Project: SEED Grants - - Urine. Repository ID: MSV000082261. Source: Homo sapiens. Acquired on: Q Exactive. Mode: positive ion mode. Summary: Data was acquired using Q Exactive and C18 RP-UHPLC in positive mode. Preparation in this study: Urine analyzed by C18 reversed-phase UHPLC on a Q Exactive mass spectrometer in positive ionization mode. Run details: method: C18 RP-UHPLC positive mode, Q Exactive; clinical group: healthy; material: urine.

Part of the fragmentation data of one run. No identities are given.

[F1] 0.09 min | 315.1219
mz,relative abundance
57.918,2.2
59.992,2.3
61.040,10.7
77.088,2.5
84.960,3.0
105.033,19.6
123.942,2.4
149.060,100.0
150.063,5.4
217.076,3.2
230.881,4.0
232.926,3.8
250.939,3.9
272.902,3.0

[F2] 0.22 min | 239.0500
mz,relative abundance
84.960,3.2
118.046,6.1
119.030,3.4
136.996,15.5
137.041,2.4
143.041,7.1
155.007,18.2
161.052,100.0
162.053,6.6
177.967,2.3
179.018,35.4
179.062,53.4
180.063,3.3
192.985,3.5
197.029,45.0
198.030,2.8
210.004,2.1
234.962,2.5

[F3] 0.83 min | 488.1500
mz,relative abundance
86.096,3.8
114.066,2.3
130.050,3.1
144.081,3.1
146.060,18.6
159.092,2.5
188.071,100.0
189.074,5.8
196.046,3.4
205.097,25.2
227.079,8.5
238.056,2.7
242.051,3.7
284.063,2.6

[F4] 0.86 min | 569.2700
mz,relative abundance
146.060,15.0
188.071,100.0
189.074,8.4
205.097,36.9
206.101,2.8

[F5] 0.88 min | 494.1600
mz,relative abundance
122.027,10.7
127.039,17.7
144.081,2.9
146.060,18.5
159.092,4.3
164.038,14.2
188.071,100.0
189.074,7.0
205.097,24.5
306.044,2.3

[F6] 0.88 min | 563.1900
mz,relative abundance
121.028,14.3
144.081,2.3
146.060,18.5
159.092,2.2
188.071,100.0
189.074,5.0
196.060,9.4
205.097,27.5

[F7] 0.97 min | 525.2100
mz,relative abundance
136.062,2.2
144.081,2.7
146.060,16.4
159.092,2.7
188.071,100.0
189.074,4.9
205.097,30.0

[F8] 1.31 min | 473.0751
mz,relative abundance
105.033,12.1
118.065,45.7
150.984,3.0
182.973,2.8
200.984,2.3
208.005,43.7
209.008,2.2
209.985,2.3
221.985,2.5
225.032,16.1
226.016,11.4
233.001,2.6
250.027,12.0
251.010,3.0
268.042,5.3
310.039,4.6
323.046,2.3
324.057,2.5
325.063,100.0
326.067,8.0
327.041,4.0
328.049,10.1
329.055,4.2
340.050,3.2
341.058,5.6
343.074,20.0
369.053,2.2
413.043,5.9

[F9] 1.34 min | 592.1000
mz,relative abundance
70.065,2.3
105.033,16.9
118.065,50.6
206.998,4.6
208.006,23.2
219.021,4.3
225.008,4.7
226.016,7.5
268.041,5.3
271.029,2.1
282.045,2.5
296.060,2.0
310.040,16.3
311.043,6.5
323.047,4.5
324.052,8.2
325.063,100.0
326.065,7.7
327.041,11.4
328.050,49.2
329.052,12.6
340.051,19.6
341.057,12.1
343.073,22.5
369.053,2.5
412.036,4.8
413.044,8.4

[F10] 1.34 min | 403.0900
mz,relative abundance
61.040,2.2
86.097,4.5
105.033,40.6
114.066,2.4
134.060,5.5
141.018,2.6
144.081,9.7
162.055,7.8
167.070,3.0
222.099,4.6
223.102,4.1
224.029,100.0
225.033,4.6
226.108,2.3
227.141,15.9
295.101,6.0
300.081,2.9
339.092,3.4
344.071,4.5
383.082,7.6

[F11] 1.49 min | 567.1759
mz,relative abundance
97.991,4.4
116.002,8.0
130.050,2.8
134.013,5.1
142.018,8.3
160.028,14.6
178.038,2.9
188.038,2.2
192.033,11.1
206.049,12.5
210.043,3.9
218.049,3.7
224.059,3.7
227.070,3.7
236.059,2.3
259.075,100.0
260.056,5.7
260.084,3.5
277.085,76.9
278.094,4.0
281.070,2.6
303.070,16.1
321.075,2.8
344.128,19.5
345.110,4.0
395.126,4.0
479.193,3.7
523.185,2.1
567.176,6.0

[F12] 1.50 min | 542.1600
mz,relative abundance
82.967,3.8
97.991,4.2
116.002,10.2
130.050,9.8
160.028,8.1
161.049,3.8
192.032,5.2
206.049,8.6
259.075,100.0
260.059,6.5
277.086,88.6
277.116,8.0
278.068,5.9
287.098,5.8
305.056,4.1
321.076,6.0
336.738,5.2
438.133,5.5
482.122,25.9

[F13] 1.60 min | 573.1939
mz,relative abundance
84.045,3.4
130.050,23.4
241.092,5.0
265.092,34.7
265.118,4.1
307.086,11.0
309.082,100.0
309.141,8.3
310.085,5.6
553.187,3.6

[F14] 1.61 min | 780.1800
mz,relative abundance
130.049,2.3
134.012,2.4
142.017,2.8
160.028,2.9
192.033,3.4
206.049,7.2
218.049,2.4
227.069,2.9
259.047,3.5
259.075,100.0
260.058,4.4
277.085,70.8
278.088,3.3
321.075,10.0
339.086,2.6
344.127,12.8
395.127,3.0
436.116,10.2
479.187,2.6
523.184,3.1
567.174,18.9

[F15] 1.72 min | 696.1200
mz,relative abundance
97.991,2.9
101.011,2.5
203.173,2.8
206.049,19.9
259.075,100.0
259.101,4.7
260.059,6.1
262.990,2.9
277.085,66.6
287.099,57.2
290.024,2.8
305.012,6.4
313.978,3.1
321.075,38.0
323.023,4.1
339.087,14.3
345.315,3.2
491.077,42.3
509.090,11.8
533.019,3.5

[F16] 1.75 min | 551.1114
mz,relative abundance
61.040,2.6
97.991,2.7
116.002,2.2
123.053,2.2
134.012,4.4
160.028,2.1
199.029,5.0
203.107,2.3
206.048,10.7
224.059,2.7
241.050,4.9
244.979,2.1
259.075,50.3
260.060,6.1
262.989,10.1
270.072,11.8
277.085,35.9
287.002,5.8
287.100,100.0
288.103,5.8
305.011,29.1
321.075,23.4
323.021,11.1
339.087,7.2
347.033,2.4
491.081,8.5

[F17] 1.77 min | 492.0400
mz,relative abundance
61.040,24.1
98.987,2.7
116.997,2.2
130.050,2.9
135.008,4.3
142.017,2.0
160.028,2.1
161.060,9.5
181.017,12.5
193.086,12.5
199.028,34.8
217.038,3.1
223.038,4.6
229.064,3.9
241.050,17.2
244.979,16.8
259.075,3.8
262.989,57.3
277.086,4.1
281.000,8.2
287.000,21.8
287.098,7.9
305.011,100.0
323.022,32.0

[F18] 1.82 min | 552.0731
mz,relative abundance
61.040,13.8
86.097,9.3
175.078,3.8
181.017,8.5
199.027,17.9
206.051,2.4
214.963,2.1
223.038,2.9
241.049,9.0
244.979,9.3
259.075,4.6
262.989,36.6
277.085,4.4
281.000,10.0
287.000,20.9
287.100,3.5
305.011,100.0
323.022,40.6
347.034,9.1

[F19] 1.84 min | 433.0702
mz,relative abundance
61.040,100.0
69.070,2.1
70.066,2.4
97.064,2.2
115.075,6.9
131.047,45.4
137.060,23.5
151.076,2.2
155.081,2.3
175.079,30.7
179.070,13.5
192.105,9.5
197.081,4.6
211.004,37.7

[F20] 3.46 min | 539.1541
mz,relative abundance
121.065,5.5
151.075,7.7
177.055,8.5
189.043,5.9
201.044,6.3
207.055,3.6
213.039,7.8
303.087,32.6
321.101,99.1
322.104,7.3
339.112,44.1
363.110,10.0
419.101,2.1
479.123,100.0
480.127,8.3
497.132,10.2

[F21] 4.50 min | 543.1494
mz,relative abundance
69.070,3.3
85.029,2.8
89.060,3.0
111.117,3.0
114.066,11.7
137.060,2.5
151.096,7.1
255.127,5.4
263.094,10.2
281.105,100.0
282.109,3.0
289.215,2.7
299.116,53.1
299.148,2.8
300.120,2.6
323.126,20.1
325.097,14.7
325.167,3.1
341.139,2.2
343.107,19.8
367.111,18.7
367.245,2.2
368.184,2.3
385.125,7.5
395.101,2.3
423.094,3.2

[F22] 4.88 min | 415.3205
mz,relative abundance
60.081,19.6
69.070,19.5
81.070,33.5
85.028,78.5
95.085,25.8
97.065,100.0
105.070,13.8
107.086,22.4
109.065,14.0
109.101,32.9
119.086,26.4
121.101,16.1
123.080,13.2
123.117,34.5
127.112,26.3
131.085,13.1
133.101,23.8
135.117,18.1
145.101,13.8
147.117,27.8
149.096,17.4
159.117,25.6
161.132,21.0
175.149,12.6
177.127,61.0
189.164,36.0
199.148,14.1
201.164,13.7
203.179,20.4
207.174,17.7
215.143,15.3
269.190,13.0
355.295,21.0
379.298,23.1
397.255,33.3
397.310,73.9

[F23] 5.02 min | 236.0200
mz,relative abundance
74.931,7.5
83.022,8.6
98.987,32.2
116.997,38.0
134.963,8.5
135.008,40.0
152.974,79.0
153.019,2.9
155.974,2.7
159.019,40.4
170.944,10.7
170.984,52.4
176.033,2.8
177.030,100.0
194.996,16.9
195.040,7.7
213.006,11.9

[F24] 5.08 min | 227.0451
mz,relative abundance
84.960,39.4
86.097,2.5
98.987,10.9
100.112,3.0
101.986,6.3
102.970,9.2
114.066,6.0
116.997,15.7
119.997,5.7
120.981,5.2
135.008,13.1
143.997,2.1
144.992,24.1
153.018,2.4
162.007,6.4
163.003,100.0
181.013,13.8
186.018,4.1

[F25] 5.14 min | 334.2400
mz,relative abundance
61.970,6.0
81.070,6.9
202.108,7.4
232.928,13.4
250.938,10.4
311.047,9.1
334.237,100.0

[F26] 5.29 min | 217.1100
mz,relative abundance
74.931,16.6
97.052,3.3
98.987,26.9
116.997,46.0
134.888,4.1
134.963,7.9
135.008,52.3
152.974,100.0
153.019,6.5
153.937,6.1
161.098,3.9
170.984,84.1
176.972,4.8
186.127,3.9

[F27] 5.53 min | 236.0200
mz,relative abundance
56.965,2.6
74.931,8.6
83.022,12.3
98.986,35.4
116.997,52.4
126.973,2.0
134.024,2.7
134.963,9.5
135.008,44.6
147.979,2.1
152.933,3.4
152.974,76.9
159.019,45.2
170.944,24.3
170.984,48.1
172.943,6.3
172.978,7.4
177.030,100.0
179.107,2.0
193.931,2.1
194.996,20.6
195.040,9.9
200.045,3.9
213.006,11.9

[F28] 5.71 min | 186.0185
mz,relative abundance
56.965,4.2
83.086,2.6
84.960,100.0
98.060,3.0
98.987,16.8
101.986,7.2
102.970,25.8
114.956,3.0
116.972,5.0
116.997,33.1
117.980,5.7
118.968,2.7
119.975,4.6
119.997,9.0
120.981,16.7
125.108,4.8
126.055,3.9
126.091,21.7
127.095,2.7
135.008,45.5
138.992,2.5
143.118,2.4
143.997,2.8
144.992,11.3
153.018,5.4
162.007,3.1
163.003,59.8
181.013,7.4
186.019,3.5

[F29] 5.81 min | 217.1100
mz,relative abundance
74.931,14.8
80.948,3.2
89.964,4.7
98.986,29.2
112.075,3.5
113.870,3.0
116.997,40.7
134.886,3.6
134.963,6.9
135.008,41.3
135.926,6.1
151.939,7.1
152.939,3.3
152.974,100.0
153.937,28.7
170.984,75.4
171.947,3.2
176.972,4.3

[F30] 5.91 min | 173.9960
mz,relative abundance
56.965,5.9
74.931,20.7
81.045,2.9
84.960,6.4
89.964,5.0
92.900,4.4
98.987,15.6
116.071,3.1
116.972,4.0
116.997,28.0
130.065,100.0
130.122,4.4
133.928,5.2
134.070,4.1
135.008,47.1
145.019,2.9
151.939,35.4
152.974,10.9
153.018,3.4
153.937,14.4
169.989,3.5
170.984,16.7

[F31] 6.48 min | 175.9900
mz,relative abundance
56.965,2.9
70.877,2.4
74.931,16.9
84.960,11.6
94.900,4.3
98.987,14.9
116.972,7.1
116.997,37.3
130.065,100.0
131.161,2.7
133.929,16.4
135.008,51.1
135.055,3.4
135.927,4.7
151.940,52.1
152.974,11.6
153.018,5.8
153.937,26.2
170.985,14.6

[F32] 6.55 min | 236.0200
mz,relative abundance
74.931,5.1
83.022,17.7
98.987,34.1
116.997,48.0
134.963,14.4
135.008,43.8
152.934,12.6
152.974,84.4
153.018,3.3
154.931,2.5
158.024,2.1
159.019,43.2
166.872,2.1
170.945,37.5
170.984,56.8
171.945,3.6
172.942,14.8
172.977,8.6
175.990,2.6
176.034,2.6
177.029,100.0
188.957,3.9
194.000,3.8
194.996,21.1
195.040,14.0
200.046,4.5
213.006,12.2

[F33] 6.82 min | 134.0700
mz,relative abundance
60.958,5.6
61.040,5.6
69.034,2.8
70.004,5.8
71.029,5.2
78.011,2.5
79.009,33.3
87.100,2.1
88.015,10.4
88.021,2.2
89.002,16.0
90.001,100.0
90.035,4.8
91.000,34.0
97.028,4.6
98.007,18.0
99.006,87.0
100.006,27.6
101.011,12.2
102.025,2.7
105.034,6.1
106.065,4.8
108.011,2.8
110.016,2.3
113.017,3.0
117.959,9.2
119.957,30.4
120.965,2.6
121.957,5.2
134.071,27.2

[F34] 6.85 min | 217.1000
mz,relative abundance
74.931,13.7
80.948,3.4
98.987,22.5
116.997,35.0
133.930,5.4
135.008,40.2
135.926,36.5
151.940,23.3
152.897,4.8
152.938,3.6
152.974,74.4
153.018,5.2
153.937,100.0
170.984,59.4
171.947,14.3
175.990,3.6
176.954,17.3

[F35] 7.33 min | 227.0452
mz,relative abundance
74.938,5.4
84.960,43.2
86.096,4.4
98.987,12.9
101.986,7.0
102.970,10.4
114.956,26.8
115.964,19.8
116.952,10.9
116.972,26.8
116.997,12.8
117.980,59.7
118.967,9.7
119.975,24.1
119.997,5.1
120.981,4.4
132.967,19.3
133.975,9.0
134.962,7.7
135.008,15.2
139.988,12.7
140.996,11.9
141.983,5.1
142.991,4.5
143.959,9.6
144.992,24.7
145.954,4.1
161.970,82.9
162.007,7.0
162.974,6.6
163.003,100.0
163.965,34.1
179.980,10.2
181.013,13.7
184.985,6.7
186.019,5.4

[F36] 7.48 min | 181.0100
mz,relative abundance
56.965,4.7
57.935,2.2
95.049,3.6
98.961,3.7
105.033,100.0
106.037,14.3
111.968,2.7
112.967,2.9
116.972,48.9
116.996,2.3
124.039,2.5
135.008,4.6
135.055,5.8
139.988,21.4
148.962,2.0

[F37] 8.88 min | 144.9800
mz,relative abundance
62.929,17.2
98.096,2.9
103.955,10.3
121.966,100.0
144.982,6.1

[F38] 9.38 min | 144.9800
mz,relative abundance
62.929,17.3
103.955,10.4
121.966,100.0
144.982,6.2

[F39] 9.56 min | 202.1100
mz,relative abundance
50.046,4.5
116.974,30.9
132.970,100.0
134.985,12.5
150.980,51.4
160.965,23.6
161.082,7.8
178.975,36.1
202.110,13.3

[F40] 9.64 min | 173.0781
mz,relative abundance
59.061,6.9
67.886,6.5
82.073,6.0
86.097,9.0
92.037,7.9
148.091,5.9
154.086,6.9
173.079,100.0
